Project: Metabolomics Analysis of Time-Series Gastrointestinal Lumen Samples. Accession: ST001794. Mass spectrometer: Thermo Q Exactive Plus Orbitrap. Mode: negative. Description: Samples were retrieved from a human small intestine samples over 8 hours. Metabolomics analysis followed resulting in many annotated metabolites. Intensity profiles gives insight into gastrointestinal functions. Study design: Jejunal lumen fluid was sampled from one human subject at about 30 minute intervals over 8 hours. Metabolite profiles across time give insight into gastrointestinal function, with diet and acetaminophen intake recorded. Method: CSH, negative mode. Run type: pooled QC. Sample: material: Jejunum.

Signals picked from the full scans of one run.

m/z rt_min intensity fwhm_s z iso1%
329.2687 3.20 1.9e6 3 - -
368.2459 3.20 1.3e6 4 - -
403.3049 3.23 1.7e6 3 1 28
641.5704 3.23 1.2e6 2 - -
417.3207 3.23 1.2e7 2 1 25
393.2759 3.23 5.0e6 2 1 23
154.9457 3.24 2.0e6 3 - -
212.0151 3.24 1.2e6 3 1 11
760.5172 3.26 1.3e6 2 1 45
212.0194 3.26 1.3e6 4 - -
641.5517 3.28 1.2e6 2 1 43
309.2787 3.29 8.0e7 3 1 23
405.2663 3.29 3.0e6 3 1 25
483.2434 3.29 1.3e6 3 1 29
417.3207 3.31 7.7e6 3 1 26
393.2760 3.31 1.7e6 2 1 22
760.5173 3.32 2.5e6 2 1 48
172.9564 3.33 3.3e6 111 - -
154.9458 3.33 2.1e6 11 - -
710.5348 3.38 2.0e6 3 1 46
212.0185 3.39 1.3e6 20 - -
141.0153 3.43 6.4e6 5 - -
445.3520 3.45 1.5e6 3 1 26
311.2945 3.45 1.3e6 3 1 25
297.2787 3.48 4.0e6 2 1 22
762.5330 3.49 3.2e6 3 1 50
141.0153 3.49 6.3e6 5 - -
738.5063 3.57 1.0e7 3 1 49
762.5329 3.57 9.6e6 3 1 48
712.5503 3.57 2.4e6 2 1 49
154.9458 3.58 2.0e6 5 - -
212.1306 3.60 1.4e6 14 - -
141.0153 3.61 6.4e6 4 - -
154.9458 3.64 2.0e6 3 - -
712.5504 3.66 6.5e6 3 1 54
609.3911 3.67 2.3e6 3 1 34
633.4356 3.67 1.2e6 3 1 42
141.0153 3.69 6.7e6 9 - -
154.9458 3.69 2.0e6 3 - -
212.0191 3.72 1.2e6 5 - -
212.0831 3.73 1.8e6 37 - -
212.1327 3.77 1.4e6 8 - -
311.2944 3.77 1.1e8 3 1 22
407.2820 3.77 4.3e6 3 1 25
393.2973 3.77 3.9e6 3 1 22
485.2591 3.77 1.4e6 3 1 29
212.0173 3.77 1.4e6 9 - -
212.0857 3.77 1.4e6 42 - -
154.9458 3.78 1.9e6 6 - -
794.5074 3.80 3.4e6 3 1 46
337.3100 3.82 3.0e6 3 1 20
212.1278 3.82 1.2e6 3 - -
597.3910 3.84 2.9e6 4 1 34
621.4353 3.84 1.5e6 3 1 38
212.1323 3.84 1.1e6 1 - -
714.5062 3.85 5.9e6 3 1 44
740.5221 3.86 3.1e6 6 1 50
154.9458 3.86 2.2e6 5 - -
377.2715 3.87 1.3e6 4 1 26
141.0153 3.88 8.0e6 4 - -
505.3735 3.88 5.1e6 4 1 34
463.3266 3.88 3.3e6 4 1 32
212.0148 3.88 1.2e6 3 - -
778.5128 3.88 1.7e6 3 1 46
232.9235 3.89 1.4e6 99 - -
609.3911 3.90 1.2e6 3 1 36
212.0644 3.93 1.7e6 15 - -
141.0153 3.96 6.9e6 5 - -
746.5383 4.01 2.5e6 3 1 51
154.9458 4.03 1.9e6 8 - -
212.0196 4.04 1.2e6 2 - -
611.4066 4.05 1.3e7 4 1 38
635.4510 4.05 9.7e6 4 1 41
621.4354 4.05 1.5e6 4 1 40
141.0153 4.07 6.9e6 7 - -
212.0169 4.07 1.4e6 17 1 10
325.3100 4.08 4.9e6 3 1 24
154.9458 4.15 1.8e6 2 - -
716.5220 4.17 1.2e6 4 1 50
141.0153 4.18 7.3e6 8 - -
141.0153 4.22 7.1e6 2 - -
212.0148 4.24 1.3e6 6 - -
154.9458 4.28 1.9e6 13 - -
141.0153 4.29 7.5e6 5 - -
481.3289 4.30 1.3e6 5 1 32
515.3935 4.31 6.2e6 3 1 35
491.3487 4.31 2.0e6 3 1 30
199.1691 4.31 1.1e6 3 1 17
158.9739 4.33 1.3e6 51 - -
339.3255 4.42 2.8e7 3 1 25
421.3285 4.42 1.3e6 3 1 31
435.3131 4.42 1.2e6 3 1 26
417.3361 4.43 4.6e6 3 1 34
748.5119 4.52 1.5e6 4 1 47
141.0153 4.54 6.9e6 3 - -
154.9458 4.54 1.7e6 5 - -
154.9458 4.62 1.8e6 2 - -
212.0644 4.63 1.7e6 16 - -
212.0162 4.65 1.3e6 15 - -
141.0153 4.69 7.3e6 5 - -
353.3413 4.76 5.0e6 3 1 26
212.0171 4.77 1.4e6 7 - -
141.0153 4.78 8.3e6 6 1 5
154.9458 4.78 1.9e6 10 - -
158.9739 4.78 1.5e6 21 - -
154.9458 4.83 1.8e6 7 - -
403.3567 4.86 2.7e6 3 1 35
369.2393 4.88 2.0e6 3 1 19
293.1748 4.88 1.3e6 6 - -
358.1500 4.88 1.2e6 6 - -
464.3290 4.88 1.2e6 6 - -
367.2427 4.90 4.5e6 3 1 21
331.2662 4.90 1.1e6 3 1 26
505.3736 4.91 1.3e7 6 1 34
463.3267 4.91 3.5e6 6 - -
377.2715 4.91 2.2e6 7 - -
141.0153 4.91 9.1e6 6 1 5
491.3579 4.91 2.3e6 7 - -
154.9458 5.01 2.0e6 5 - -
840.5741 5.02 2.7e6 4 1 52
158.9739 5.05 1.3e6 34 - -
212.1275 5.05 1.1e6 11 - -
749.5318 5.09 1.1e8 3 1 45
505.3735 5.09 7.9e6 8 1 38
463.3266 5.09 2.0e6 8 1 32
831.5352 5.09 1.8e6 4 1 47
212.0175 5.09 1.5e6 27 - -
187.3828 5.09 1.2e6 3 - -
816.5744 5.09 4.7e6 4 1 48
491.3578 5.09 2.2e6 8 - -
141.0153 5.10 8.2e6 10 - -
367.3567 5.13 2.5e7 4 1 28
775.5954 5.13 1.5e7 5 1 45
463.3447 5.13 1.6e6 3 1 25
154.9458 5.15 2.1e6 4 - -
212.1325 5.17 1.3e6 15 - -
154.9458 5.25 1.8e6 2 - -
141.0153 5.26 8.2e6 4 - -
212.0831 5.26 1.9e6 11 - -
212.0856 5.26 1.5e6 96 - -
842.5900 5.26 1.2e6 4 1 57
481.3290 5.26 1.2e6 23 - -
878.6015 5.29 1.3e6 4 1 55
141.0153 5.34 8.4e6 5 - -
154.9458 5.34 1.6e6 3 - -
212.0149 5.34 1.2e6 7 - -
141.0153 5.39 7.9e6 2 - -
505.3737 5.40 7.5e6 5 1 36
491.3580 5.41 2.2e6 5 - -
212.0148 5.44 1.2e6 2 - -
158.9740 5.45 1.2e6 5 - -
158.9740 5.51 1.5e6 44 - -
381.3725 5.52 2.7e6 4 1 32
473.3983 5.52 9.4e7 4 1 34
509.3750 5.52 1.5e7 4 1 36
519.4037 5.52 7.4e6 4 1 35
947.8051 5.52 1.6e6 3 1 62
533.4198 5.52 1.4e6 4 1 36
212.0850 5.53 1.3e6 20 - -
1175.7733 5.53 1.2e6 4 1 67
212.0144 5.54 1.3e6 6 - -
212.1293 5.56 1.5e6 6 - -
141.0153 5.57 8.6e6 10 - -
212.0177 5.58 1.5e6 13 1 10
818.5901 5.59 8.1e6 4 1 49
367.2428 5.59 2.7e6 17 - -
154.9458 5.61 2.0e6 6 - -
212.0644 5.62 1.7e6 23 - -
141.0154 5.62 9.2e6 5 - -
212.0854 5.67 1.2e6 15 - -
572.4800 5.67 3.8e6 4 1 40
596.5247 5.67 1.4e6 4 1 42
141.0154 5.69 8.2e6 3 - -
154.9459 5.69 1.6e6 5 - -
212.1315 5.70 1.4e6 6 1 9
232.9235 5.73 1.2e6 52 - -
212.0182 5.75 1.4e6 6 - -
154.9458 5.77 1.6e6 4 - -
141.0154 5.77 8.4e6 5 - -
599.3168 5.82 1.5e6 4 1 56
563.3398 5.82 2.3e6 4 1 42
906.6331 5.83 2.5e6 5 1 59
154.9459 5.84 1.4e6 3 - -
212.0854 5.86 1.3e6 14 - -
395.3880 5.90 3.2e6 4 1 28
212.0199 5.90 1.2e6 2 - -
141.0154 5.92 8.6e6 4 - -
212.0158 5.95 1.3e6 9 1 9
154.9458 5.97 1.4e6 6 - -
141.0153 6.01 9.5e6 5 - -
675.5189 6.01 2.0e6 7 1 49
614.5178 6.01 1.5e6 5 1 23
610.5399 6.03 3.2e7 4 1 39
586.4957 6.03 1.8e7 5 1 39
596.5245 6.03 8.9e6 4 1 39
550.5187 6.03 3.6e6 4 1 37
613.5146 6.03 3.8e6 5 - -
506.3760 6.03 1.2e6 6 - -
141.0154 6.07 8.7e6 9 - -
154.9458 6.09 1.4e6 2 - -
